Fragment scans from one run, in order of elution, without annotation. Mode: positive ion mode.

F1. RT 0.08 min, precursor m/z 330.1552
85.100/563; 123.092/976; 131.086/517; 145.126/4520; 176.091/694; 185.219/596; 186.072/9999; 187.012/2105; 188.223/1012; 195.110/587; 211.098/1177; 213.217/1141; 224.012/495; 226.064/485; 238.283/2205; 244.907/4034; 249.251/580; 253.158/1345; 254.039/875; 256.145/1925; 258.105/2390; 259.141/641; 267.150/716; 268.258/969; 270.019/4718; 270.846/2840; 272.077/1433; 272.998/1010; 274.227/1202; 284.277/1239; 291.890/855; 293.958/1491; 295.333/1920; 311.228/873; 312.235/4597; 313.119/7625

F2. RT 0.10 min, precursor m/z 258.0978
106.101/1472; 109.138/2019; 168.183/845; 170.192/279; 172.910/523; 177.952/1068; 184.036/328; 185.140/468; 186.213/1443; 195.022/643; 198.166/1189; 214.070/876; 215.045/836; 216.165/1456; 216.896/1377; 220.133/1591; 228.148/628; 230.064/1239; 237.059/812; 239.119/538; 240.126/7771; 241.184/9999

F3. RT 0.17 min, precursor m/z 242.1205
81.018/2522; 124.029/1348; 157.040/5087; 168.969/419; 180.062/1203; 182.108/9999; 183.213/4099; 198.189/2016; 199.076/591; 200.120/1384; 200.879/2727; 210.090/1745; 214.176/997; 224.201/9906; 225.246/5278; 226.024/565

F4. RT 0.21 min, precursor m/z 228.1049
88.090/520; 101.135/408; 129.081/1346; 141.164/484; 143.066/614; 151.164/2225; 164.860/4130; 168.096/1745; 169.081/2822; 170.113/1056; 175.171/2076; 183.921/1632; 186.233/1140; 187.061/2019; 192.171/565; 193.238/8896; 210.205/9999; 211.222/7714

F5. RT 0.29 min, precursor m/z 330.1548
73.013/82; 123.082/136; 145.071/819; 168.214/75; 186.112/1426; 186.977/83; 198.010/52; 207.128/277; 211.182/151; 230.941/65; 244.988/372; 249.230/142; 251.918/224; 252.946/57; 255.251/154; 256.740/81; 258.051/309; 269.195/65; 270.050/240; 270.977/70; 272.208/195; 273.099/120; 286.738/68; 288.188/62; 289.082/90; 290.035/205; 293.986/336; 295.139/176; 311.199/256; 312.211/738; 313.133/989; 330.159/9999

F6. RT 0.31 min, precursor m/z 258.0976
59.000/1196; 101.110/845; 109.071/1333; 123.160/1067; 137.160/1635; 156.203/1829; 160.158/620; 167.931/270; 173.092/2859; 183.089/1457; 184.203/754; 186.228/2979; 196.891/737; 198.120/3318; 198.982/3318; 200.069/2127; 213.037/497; 216.068/2330; 216.850/1717; 232.916/1387; 239.273/1014; 240.092/9306; 241.070/9999

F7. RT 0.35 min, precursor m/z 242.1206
141.153/646; 157.101/538; 158.170/1625; 164.902/547; 170.169/663; 182.097/8813; 183.180/2717; 184.216/499; 196.169/4133; 200.132/4687; 200.956/2398; 212.064/2401; 224.194/9999; 225.150/9584; 227.957/628

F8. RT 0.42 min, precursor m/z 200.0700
88.008/267; 126.096/704; 139.995/1273; 141.019/401; 154.178/1237; 157.010/538; 158.020/264; 158.981/1128; 164.136/631; 172.118/865; 182.051/9999; 183.182/2026

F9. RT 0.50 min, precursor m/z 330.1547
73.078/762; 81.080/657; 145.091/2407; 164.963/678; 186.012/9999; 189.081/414; 198.051/341; 203.199/500; 207.118/827; 210.168/350; 211.041/800; 230.897/439; 235.284/374; 237.064/363; 238.275/676; 242.887/276; 245.011/3474; 247.289/668; 250.093/584; 256.256/1043; 258.127/2845; 267.252/356; 268.174/1108; 269.911/3412; 271.045/1456; 272.138/2552; 272.894/1058; 279.026/321; 283.116/321; 293.777/1183; 298.277/846; 312.312/3662; 313.268/2365

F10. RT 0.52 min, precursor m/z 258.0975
82.992/1128; 84.987/1212; 118.917/761; 153.049/3723; 172.936/260; 184.126/1046; 186.210/1720; 194.109/297; 198.048/3433; 199.087/1050; 199.823/2145; 214.015/363; 217.263/259; 220.046/418; 222.117/372; 223.102/833; 234.022/1239; 240.094/9999; 241.158/9738

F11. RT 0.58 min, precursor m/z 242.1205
81.056/1345; 83.012/1367; 88.114/575; 145.055/263; 151.139/799; 154.093/525; 154.809/1167; 157.186/1025; 164.049/1046; 170.049/1980; 178.055/1099; 182.200/4377; 183.217/4025; 189.222/588; 197.206/4648; 197.997/2116; 200.070/3283; 201.063/2474; 213.933/597; 224.115/9999; 225.259/1520

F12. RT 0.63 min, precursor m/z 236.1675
104.038/9999; 171.181/1183; 218.213/1483; 219.231/227

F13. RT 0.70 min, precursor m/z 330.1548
161.008/623; 162.917/768; 176.162/675; 186.024/9999; 192.873/350; 207.187/3179; 213.219/567; 215.273/323; 219.242/531; 227.061/327; 236.983/530; 237.844/349; 240.037/396; 242.067/316; 244.969/1523; 245.799/550; 256.263/1592; 258.134/1311; 259.118/618; 269.982/2093; 270.799/858; 272.154/5475; 273.105/891; 285.994/1147; 287.171/922; 288.148/1389; 289.774/616; 294.019/913; 295.095/959; 296.678/846; 300.021/417; 302.912/423; 312.045/4607; 313.136/3288

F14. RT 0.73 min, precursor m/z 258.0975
97.061/1330; 119.011/1401; 132.024/877; 157.020/813; 173.016/1136; 174.029/291; 183.155/2111; 185.158/846; 188.171/1467; 194.891/341; 197.969/3753; 199.983/2311; 213.045/1571; 216.191/1769; 216.951/4878; 222.157/706; 223.013/990; 240.135/4332; 241.110/9999

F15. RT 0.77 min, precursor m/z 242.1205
83.023/669; 98.003/1174; 106.014/1372; 140.135/1348; 156.928/4824; 160.030/1028; 182.233/9999; 183.147/1100; 196.206/1667; 197.098/638; 198.054/757; 198.941/1306; 200.201/276; 201.020/396; 206.047/804; 214.272/438; 224.256/6952

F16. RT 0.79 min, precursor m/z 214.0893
89.104/1616; 100.118/458; 101.139/1017; 106.108/826; 108.021/369; 139.025/427; 153.143/1262; 155.141/2102; 157.159/2057; 157.940/2290; 159.976/341; 164.192/673; 170.034/405; 173.006/3703; 186.193/2092; 191.157/1633; 196.208/9999; 197.180/1588

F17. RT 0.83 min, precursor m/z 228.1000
57.971/366; 100.105/1544; 105.041/330; 109.085/859; 113.072/596; 123.104/271; 152.922/428; 158.161/867; 164.935/233; 169.105/1087; 170.211/4179; 175.176/4812; 182.160/1114; 186.980/2124; 193.224/3745; 198.144/673; 203.113/356; 209.242/2602; 210.172/5468; 211.218/9999; 212.044/279

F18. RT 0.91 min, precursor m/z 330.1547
109.129/309; 128.934/407; 145.174/2436; 165.040/493; 175.178/622; 186.020/9999; 187.108/1564; 198.090/684; 207.194/2333; 211.136/564; 214.950/463; 230.051/647; 238.252/469; 239.273/347; 240.787/526; 245.034/1404; 248.112/452; 252.184/443; 253.223/314; 255.293/1096; 256.277/1489; 258.157/1066; 259.194/1292; 263.018/371; 268.187/803; 269.949/2479; 270.979/1310; 272.185/1806; 273.072/1020; 276.101/268; 294.019/543; 295.119/858; 303.198/460; 307.152/297; 312.222/3760; 313.154/2604

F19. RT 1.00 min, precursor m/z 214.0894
80.997/2418; 107.979/478; 109.101/1400; 123.064/1822; 128.102/1629; 130.950/641; 153.011/1016; 156.119/398; 157.052/1046; 158.032/2300; 168.068/2683; 170.032/558; 171.904/2439; 178.138/1051; 185.860/720; 196.209/9999; 197.202/3986

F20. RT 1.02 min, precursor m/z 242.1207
80.976/4248; 97.100/501; 106.087/360; 124.141/920; 141.075/688; 151.093/1059; 166.107/1774; 169.086/876; 170.191/989; 181.004/1687; 182.091/3925; 183.173/3576; 197.151/1556; 198.207/1208; 200.214/5429; 201.240/2070; 206.919/1415; 212.186/717; 214.113/2132; 214.949/334; 224.252/9999; 225.195/4731

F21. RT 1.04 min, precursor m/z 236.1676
104.061/9999; 159.186/505; 171.107/1288; 176.097/281; 218.201/2108; 219.188/201

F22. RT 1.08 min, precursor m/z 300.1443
81.091/373; 83.075/365; 105.120/447; 108.018/477; 137.950/505; 146.087/372; 181.018/736; 195.213/485; 215.166/1852; 224.240/502; 225.271/1047; 240.058/731; 240.996/2924; 242.156/1291; 246.206/704; 254.290/384; 255.934/509; 256.728/496; 258.278/1369; 259.028/795; 263.014/493; 264.002/740; 265.246/455; 275.161/813; 282.218/9999; 283.187/8392

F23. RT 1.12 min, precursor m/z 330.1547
128.862/98; 145.089/465; 172.223/115; 183.227/172; 186.152/1420; 190.156/84; 197.016/90; 204.125/109; 207.125/320; 211.007/133; 214.019/114; 219.182/92; 220.232/88; 230.153/223; 238.294/279; 244.946/770; 254.032/239; 256.201/180; 258.265/185; 259.054/127; 267.175/189; 268.158/80; 269.113/105; 270.293/311; 271.109/447; 272.296/225; 286.946/223; 288.155/166; 289.033/109; 294.035/255; 295.049/130; 300.007/106; 311.201/244; 312.153/468; 313.134/381; 330.158/9999

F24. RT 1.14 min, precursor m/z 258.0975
80.989/240; 98.093/267; 106.024/894; 109.145/349; 123.164/759; 156.166/449; 173.053/924; 186.183/1071; 190.240/327; 198.124/3532; 199.031/1944; 200.074/4218; 212.126/1206; 213.229/906; 213.947/353; 215.121/346; 216.070/2997; 216.964/2144; 222.110/989; 223.115/927; 230.017/665; 239.250/343; 240.086/9999; 241.144/5134; 243.102/1220

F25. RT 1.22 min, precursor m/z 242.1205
80.993/3476; 119.086/759; 137.076/506; 157.014/2866; 172.167/1107; 182.141/3405; 183.046/1179; 197.937/1474; 199.022/1494; 201.095/1966; 220.994/602; 224.274/9999; 225.200/8207

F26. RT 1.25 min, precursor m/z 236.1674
104.032/9999; 159.108/1014; 171.115/1673; 194.895/280; 218.109/1732; 219.128/230

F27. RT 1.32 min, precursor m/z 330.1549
99.102/865; 101.065/811; 145.146/3763; 186.098/8231; 206.044/887; 207.170/2645; 211.021/2545; 219.206/853; 228.248/852; 237.130/2125; 238.253/1796; 245.070/2725; 245.927/857; 248.086/1107; 249.077/2421; 253.202/917; 254.127/790; 256.127/2077; 258.136/2234; 259.131/1432; 262.111/912; 267.084/1902; 268.326/797; 269.778/6161; 270.843/4524; 271.981/1656; 272.972/1465; 287.317/1218; 288.068/765; 288.887/2511; 293.946/1109; 294.989/2400; 302.258/1388; 311.941/5758; 312.943/9999; 313.715/1424

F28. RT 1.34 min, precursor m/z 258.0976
101.139/674; 128.031/291; 129.007/1254; 133.005/2055; 147.073/1211; 168.180/1454; 172.040/861; 172.936/1272; 186.158/4070; 195.039/1046; 198.214/7729; 198.926/4258; 199.917/4204; 204.255/643; 208.012/1173; 210.087/2394; 213.028/2931; 214.058/1219; 216.852/3164; 217.788/1276; 222.986/1362; 226.267/1654; 230.029/2545; 239.009/1055; 240.168/9826; 241.186/9999; 246.928/1176

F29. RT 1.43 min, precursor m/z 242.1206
80.930/2595; 95.105/2656; 143.082/1665; 150.097/349; 157.052/2646; 164.973/810; 182.187/8539; 183.226/5024; 183.858/610; 184.956/1215; 194.180/541; 196.143/972; 197.216/460; 197.960/3745; 200.030/2571; 201.103/1727; 206.090/382; 207.231/1476; 213.998/2091; 224.183/9999; 225.156/8686

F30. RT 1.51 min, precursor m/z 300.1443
83.040/635; 106.139/917; 142.172/634; 145.135/753; 168.114/4291; 189.055/1304; 215.028/985; 216.077/458; 218.064/949; 222.197/555; 237.014/1631; 241.112/2015; 242.057/995; 243.860/513; 254.981/596; 258.002/1145; 259.198/603; 265.305/931; 270.124/1524; 272.057/1453; 282.345/9999; 283.203/9290; 283.926/770

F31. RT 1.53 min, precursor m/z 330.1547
120.006/745; 145.128/3530; 158.970/324; 169.193/1026; 186.059/9999; 187.170/478; 188.901/755; 207.157/1448; 211.048/1611; 227.014/577; 231.041/444; 241.782/365; 244.982/1161; 249.067/542; 251.074/704; 254.180/787; 256.281/1287; 258.199/2219; 269.999/2102; 270.960/3377; 272.279/917; 273.133/970; 276.926/312; 283.351/358; 288.934/1144; 294.086/1440; 307.063/467; 312.310/1748; 313.145/4692; 322.028/346

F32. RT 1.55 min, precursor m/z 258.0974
118.026/1477; 140.111/1542; 141.101/4569; 166.162/1945; 168.098/1115; 172.912/1726; 182.869/6290; 185.989/2261; 187.073/1097; 190.218/1146; 194.120/1487; 197.182/1104; 199.062/1709; 200.067/8968; 212.162/2748; 214.055/1074; 215.004/1997; 216.912/3792; 219.935/700; 223.134/1752; 226.273/809; 235.064/1221; 240.155/9999; 241.203/6457; 244.992/1029

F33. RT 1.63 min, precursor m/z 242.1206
57.975/1356; 81.027/9999; 105.097/2075; 130.088/1471; 154.186/2437; 157.037/8303; 160.981/2071; 164.837/2240; 170.196/4609; 182.088/9699; 183.877/4264; 185.013/4769; 197.982/3839; 201.137/5102; 202.946/984; 214.022/2786; 215.144/8413; 225.043/8854

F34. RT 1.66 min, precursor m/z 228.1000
157.082/486; 164.959/534; 168.164/1972; 169.136/1202; 169.934/1369; 182.010/353; 186.019/1681; 203.025/857; 210.146/8207; 211.245/9999; 212.186/1028

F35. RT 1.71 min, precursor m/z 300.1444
81.104/732; 107.918/1511; 138.084/524; 168.088/2547; 198.169/1055; 212.249/578; 214.984/1406; 217.779/813; 218.923/911; 225.255/1014; 226.239/790; 226.849/1065; 227.917/380; 232.140/1901; 237.784/805; 240.151/2869; 241.038/2769; 242.129/2828; 242.930/661; 244.294/524; 254.011/864; 258.227/654; 258.973/1411; 264.281/1276; 264.995/1064; 270.212/365; 272.063/799; 276.872/1643; 281.175/692; 282.280/8869; 283.178/9999

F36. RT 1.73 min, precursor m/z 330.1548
81.113/633; 145.190/2951; 146.052/784; 172.028/1250; 186.156/7476; 187.064/1793; 207.081/2139; 218.179/879; 227.193/961; 238.238/1248; 240.917/761; 245.028/4545; 253.076/1794; 255.237/1795; 256.092/850; 261.140/1493; 267.312/784; 269.904/2265; 270.926/5711; 272.066/1479; 273.058/894; 273.790/500; 286.233/1770; 287.258/942; 288.283/523; 289.764/532; 293.961/464; 295.290/1485; 306.883/1304; 312.191/9999; 313.271/5454; 314.123/1040

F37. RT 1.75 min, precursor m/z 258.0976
57.018/949; 100.101/213; 109.147/1292; 157.167/797; 162.039/772; 172.914/2323; 183.222/1615; 187.150/1590; 190.108/777; 198.199/3115; 199.120/2468; 200.134/3980; 201.179/2806; 202.229/359; 205.244/228; 212.980/1709; 214.877/966; 216.933/1802; 222.174/610; 226.119/364; 228.114/1794; 232.958/217; 240.070/6473; 241.231/9999

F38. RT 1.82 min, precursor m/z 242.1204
70.972/251; 101.121/726; 112.135/480; 117.078/318; 121.089/355; 124.107/301; 151.926/576; 154.101/1361; 157.043/876; 164.180/845; 165.212/668; 166.149/2311; 168.172/1235; 171.081/796; 180.896/308; 182.090/9984; 183.076/2063; 185.062/1711; 196.093/1693; 197.895/1770; 200.043/4353; 200.963/1600; 207.240/442; 224.228/9999; 225.188/8627

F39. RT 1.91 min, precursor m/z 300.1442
81.102/51; 106.087/215; 111.081/130; 113.019/52; 115.103/68; 149.025/146; 186.176/145; 195.108/82; 199.944/109; 202.114/85; 206.891/71; 209.146/53; 210.107/61; 214.070/64; 214.946/462; 218.840/105; 221.130/94; 226.156/92; 226.954/79; 239.999/243; 241.085/302; 242.197/584; 244.026/125; 252.078/55; 252.892/55; 254.281/172; 257.965/104; 259.049/346; 264.178/62; 264.927/102; 270.176/229; 271.151/97; 282.308/1708; 283.094/1143; 292.706/85; 300.147/9999

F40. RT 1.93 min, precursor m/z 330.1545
90.076/1091; 98.952/632; 135.108/954; 145.177/2977; 169.105/1011; 171.173/618; 186.085/9999; 203.182/712; 207.187/3785; 208.091/1517; 211.067/1149; 212.175/1276; 215.268/512; 233.220/631; 237.178/525; 238.247/942; 242.150/644; 243.881/603; 244.922/7836; 248.885/580; 253.182/1020; 254.060/658; 258.182/679; 270.263/4780; 271.034/2955; 271.997/1427; 273.070/2782; 284.115/2178; 288.972/4071; 289.813/1118; 294.022/1525; 294.998/1175; 297.186/660; 307.751/518; 312.274/7752; 313.225/8799

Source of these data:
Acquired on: LTQ Velos ETD
Run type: pooled QC
Method: lipidomics LC-MS/MS positive mode
Title: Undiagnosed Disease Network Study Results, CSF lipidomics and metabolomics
